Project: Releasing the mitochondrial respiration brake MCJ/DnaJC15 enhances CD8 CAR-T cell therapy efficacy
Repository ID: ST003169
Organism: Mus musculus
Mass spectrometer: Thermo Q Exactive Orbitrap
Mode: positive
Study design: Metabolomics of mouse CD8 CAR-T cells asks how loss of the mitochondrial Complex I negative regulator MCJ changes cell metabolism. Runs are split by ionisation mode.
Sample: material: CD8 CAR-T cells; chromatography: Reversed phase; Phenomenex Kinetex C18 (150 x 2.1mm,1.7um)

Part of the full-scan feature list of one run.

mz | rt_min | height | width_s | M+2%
454.293 | 3.83 | 1.9e5 | 3 | -
172.006 | 3.83 | 1.7e5 | 11 | -
345.165 | 3.83 | 1.2e5 | 1 | -
88.076 | 3.83 | 9.6e4 | 6 | -
193.999 | 3.83 | 7.9e4 | 3 | -
124.041 | 3.83 | 7.5e4 | 2 | -
181.996 | 3.84 | 2.8e5 | 1 | -
125.964 | 3.84 | 1.9e5 | 2 | -
166.991 | 3.84 | 1.9e5 | 2 | -
172.991 | 3.84 | 1.4e5 | 2 | -
119.029 | 3.84 | 1.0e5 | 1 | -
178.991 | 3.84 | 4.8e5 | 5 | -
193.504 | 3.84 | 2.0e5 | 2 | -
80.037 | 3.84 | 1.4e5 | 4 | -
119.025 | 3.84 | 1.1e5 | 1 | -
153.127 | 3.84 | 1.0e5 | 4 | -
107.020 | 3.84 | 9.6e4 | 5 | -
422.743 | 3.84 | 5.8e4 | 2 | -
445.766 | 3.85 | 3.5e5 | 5 | -
98.514 | 3.85 | 1.8e5 | 3 | -
81.520 | 3.85 | 1.2e5 | 2 | -
87.510 | 3.85 | 9.6e4 | 3 | -
137.964 | 3.85 | 8.2e4 | 4 | -
453.764 | 3.85 | 2.1e5 | 3 | -
96.961 | 3.85 | 6.6e4 | 4 | -
68.993 | 3.86 | 1.1e6 | 2 | -
131.974 | 3.86 | 5.5e5 | 26 | -
438.758 | 3.86 | 2.2e5 | 3 | -
119.523 | 3.86 | 1.2e5 | 2 | -
96.515 | 3.86 | 9.3e4 | 2 | -
458.774 | 3.86 | 8.9e4 | 5 | -
312.189 | 3.86 | 6.3e4 | 1 | -
74.033 | 3.86 | 6.1e4 | 2 | -
185.989 | 3.86 | 2.2e5 | 2 | -
113.519 | 3.86 | 9.7e4 | 4 | -
141.039 | 3.86 | 4.8e4 | 3 | -
131.035 | 3.87 | 1.7e5 | 4 | -
448.291 | 3.87 | 1.4e5 | 5 | -
201.976 | 3.87 | 1.3e5 | 3 | -
300.278 | 3.87 | 7.8e4 | 2 | -
138.480 | 3.87 | 1.5e5 | 4 | -
119.029 | 3.87 | 1.2e5 | 2 | -
275.938 | 3.87 | 1.1e5 | 6 | -
93.503 | 3.87 | 6.5e4 | 2 | -
208.039 | 3.87 | 5.4e4 | 2 | -
118.528 | 3.88 | 1.1e6 | 1 | -
91.009 | 3.88 | 2.3e5 | 3 | -
249.944 | 3.88 | 1.0e5 | 4 | -
297.513 | 3.88 | 8.7e4 | 6 | -
420.788 | 3.88 | 5.7e4 | 2 | -
126.990 | 3.88 | 5.4e4 | 2 | -
73.532 | 3.88 | 7.8e5 | 22 | -
102.553 | 3.88 | 1.0e5 | 3 | -
199.975 | 3.88 | 9.8e4 | 6 | -
154.994 | 3.88 | 7.4e4 | 3 | -
155.967 | 3.88 | 6.0e4 | 1 | -
225.911 | 3.88 | 1.5e5 | 9 | -
110.509 | 3.88 | 4.5e4 | 3 | -
144.982 | 3.89 | 7.5e5 | 14 | -
259.894 | 3.89 | 1.5e5 | 9 | -
460.284 | 3.89 | 6.8e4 | 5 | -
832.585 | 3.89 | 5.5e4 | 2 | -
215.983 | 3.89 | 5.2e4 | 4 | -
187.984 | 3.89 | 3.8e4 | 2 | -
241.884 | 3.89 | 5.7e5 | 6 | -
266.938 | 3.89 | 2.5e5 | 11 | -
144.065 | 3.89 | 6.9e4 | 3 | -
199.029 | 3.90 | 1.1e6 | 16 | -
118.528 | 3.90 | 9.4e5 | 13 | -
283.910 | 3.90 | 2.0e5 | 6 | -
280.915 | 3.90 | 2.0e5 | 6 | -
357.473 | 3.90 | 8.9e4 | 6 | -
110.523 | 3.90 | 8.6e4 | 2 | -
242.884 | 3.90 | 8.5e4 | 6 | -
254.915 | 3.90 | 7.7e4 | 10 | -
238.943 | 3.90 | 7.1e4 | 7 | -
239.889 | 3.90 | 6.0e4 | 4 | -
234.957 | 3.90 | 4.2e4 | 1 | -
68.993 | 3.90 | 7.5e5 | 1 | -
99.014 | 3.90 | 6.8e5 | 13 | -
284.911 | 3.90 | 3.0e5 | 7 | -
286.906 | 3.90 | 1.5e5 | 6 | -
82.019 | 3.90 | 6.7e4 | 2 | -
189.980 | 3.90 | 5.8e4 | 18 | -
119.029 | 3.91 | 1.0e5 | 8 | -
102.032 | 3.91 | 9.3e4 | 12 | -
213.983 | 3.91 | 8.5e4 | 10 | -
354.841 | 3.91 | 7.1e4 | 6 | -
92.006 | 3.91 | 6.7e4 | 2 | -
344.982 | 3.91 | 4.9e4 | 2 | -
115.964 | 3.91 | 7.1e5 | 2 | -
160.007 | 3.91 | 6.6e4 | 7 | -
299.258 | 3.91 | 5.1e4 | 9 | -
133.975 | 3.91 | 5.0e4 | 4 | -
128.071 | 3.91 | 4.2e4 | 2 | -
243.922 | 3.91 | 4.1e4 | 3 | -
174.953 | 3.92 | 2.7e5 | 8 | -
307.511 | 3.92 | 2.6e5 | 7 | -
257.928 | 3.92 | 1.5e5 | 9 | -
193.989 | 3.92 | 7.9e4 | 13 | -
376.960 | 3.92 | 7.5e4 | 7 | -
114.055 | 3.92 | 4.5e4 | 3 | -
172.956 | 3.92 | 7.2e5 | 13 | -
68.993 | 3.92 | 6.6e5 | 5 | -
345.273 | 3.92 | 1.7e5 | 4 | -
331.598 | 3.92 | 1.1e5 | 11 | -
111.541 | 3.92 | 4.9e4 | 2 | -
121.966 | 3.92 | 4.3e4 | 4 | -
174.957 | 3.92 | 1.8e5 | 4 | -
131.023 | 3.92 | 7.4e4 | 5 | -
176.952 | 3.92 | 5.9e4 | 7 | -
179.991 | 3.92 | 4.7e4 | 2 | -
249.913 | 3.92 | 4.5e4 | 3 | -
122.547 | 3.93 | 1.0e6 | 8 | -
349.609 | 3.93 | 2.5e5 | 9 | -
351.277 | 3.93 | 2.4e5 | 6 | -
363.284 | 3.93 | 1.5e5 | 9 | -
250.960 | 3.93 | 1.0e5 | 9 | -
94.003 | 3.93 | 9.1e4 | 15 | -
90.028 | 3.93 | 7.8e4 | 12 | -
102.010 | 3.93 | 7.2e4 | 6 | -
370.956 | 3.93 | 6.0e4 | 4 | -
364.953 | 3.93 | 5.3e4 | 4 | -
328.024 | 3.93 | 3.7e4 | 2 | -
352.937 | 3.93 | 9.3e4 | 4 | -
308.012 | 3.93 | 6.0e4 | 2 | -
323.926 | 3.93 | 5.6e4 | 2 | -
258.886 | 3.93 | 4.8e4 | 2 | -
113.517 | 3.94 | 2.6e5 | 7 | -
337.602 | 3.94 | 2.5e5 | 9 | -
577.967 | 3.94 | 1.8e5 | 11 | -
110.523 | 3.94 | 7.0e4 | 5 | -
846.580 | 3.94 | 6.2e4 | 2 | -
233.967 | 3.94 | 4.9e4 | 5 | -
357.281 | 3.94 | 2.1e5 | 9 | -
369.288 | 3.94 | 1.7e5 | 5 | -
91.028 | 3.94 | 1.5e5 | 3 | -
114.517 | 3.94 | 1.2e5 | 5 | -
348.070 | 3.94 | 6.4e4 | 11 | -
229.933 | 3.94 | 6.0e4 | 8 | -
78.999 | 3.94 | 5.2e4 | 2 | -
337.936 | 3.94 | 4.9e4 | 3 | -
911.470 | 3.95 | 1.4e5 | 5 | -
911.546 | 3.95 | 1.3e5 | 2 | -
846.365 | 3.95 | 1.0e5 | 3 | -
346.933 | 3.95 | 7.9e4 | 6 | -
170.961 | 3.95 | 4.3e4 | 4 | -
115.964 | 3.95 | 6.2e5 | 11 | -
343.605 | 3.95 | 3.1e5 | 9 | -
355.612 | 3.95 | 2.0e5 | 14 | -
791.341 | 3.95 | 8.0e4 | 2 | -
249.944 | 3.95 | 5.2e4 | 2 | -
343.940 | 3.95 | 5.2e4 | 5 | -
165.994 | 3.95 | 4.4e4 | 2 | -
91.028 | 3.96 | 1.5e5 | 2 | -
269.138 | 3.96 | 5.5e4 | 5 | -
286.997 | 3.96 | 1.0e5 | 6 | -
789.875 | 3.96 | 1.0e5 | 2 | -
846.510 | 3.96 | 8.8e4 | 5 | -
93.004 | 3.97 | 2.0e5 | 9 | -
911.702 | 3.97 | 8.7e4 | 3 | -
329.929 | 3.97 | 5.3e4 | 4 | -
128.071 | 3.97 | 4.0e4 | 2 | -
154.994 | 3.97 | 3.9e4 | 3 | -
791.075 | 3.97 | 9.9e4 | 2 | -
847.366 | 3.97 | 7.3e4 | 2 | -
930.149 | 3.97 | 6.3e4 | 2 | -
168.999 | 3.97 | 4.8e4 | 1 | -
911.626 | 3.97 | 1.3e5 | 1 | -
815.420 | 3.97 | 6.1e4 | 7 | -
132.102 | 3.97 | 5.7e4 | 2 | -
318.887 | 3.97 | 4.5e4 | 2 | -
846.437 | 3.98 | 9.3e4 | 5 | -
74.033 | 3.98 | 5.1e4 | 5 | -
740.885 | 3.98 | 3.7e4 | 2 | -
705.939 | 3.98 | 8.5e4 | 5 | -
130.492 | 3.98 | 6.8e4 | 3 | -
847.724 | 3.98 | 6.1e4 | 2 | -
740.820 | 3.98 | 6.1e4 | 3 | -
116.962 | 3.98 | 6.0e4 | 23 | -
846.295 | 3.99 | 1.3e5 | 2 | -
264.943 | 3.99 | 8.1e4 | 17 | -
706.226 | 3.99 | 7.9e4 | 5 | -
241.216 | 3.99 | 4.3e4 | 2 | -
242.884 | 3.99 | 4.3e4 | 2 | -
468.750 | 4.00 | 1.2e5 | 2 | -
168.016 | 4.00 | 5.7e4 | 15 | -
562.700 | 4.00 | 5.6e4 | 2 | -
201.991 | 4.00 | 4.2e4 | 2 | -
710.078 | 4.00 | 5.2e5 | 6 | -
94.546 | 4.00 | 2.0e5 | 8 | -
621.821 | 4.00 | 5.9e4 | 1 | -
133.975 | 4.01 | 6.0e4 | 12 | -
617.823 | 4.01 | 5.6e4 | 2 | -
797.558 | 4.01 | 5.2e4 | 4 | -
125.038 | 4.01 | 4.3e4 | 11 | -
714.727 | 4.01 | 9.5e4 | 2 | -
562.500 | 4.01 | 8.2e4 | 7 | -
714.644 | 4.01 | 7.7e4 | 3 | -
343.476 | 4.01 | 4.8e4 | 5 | -
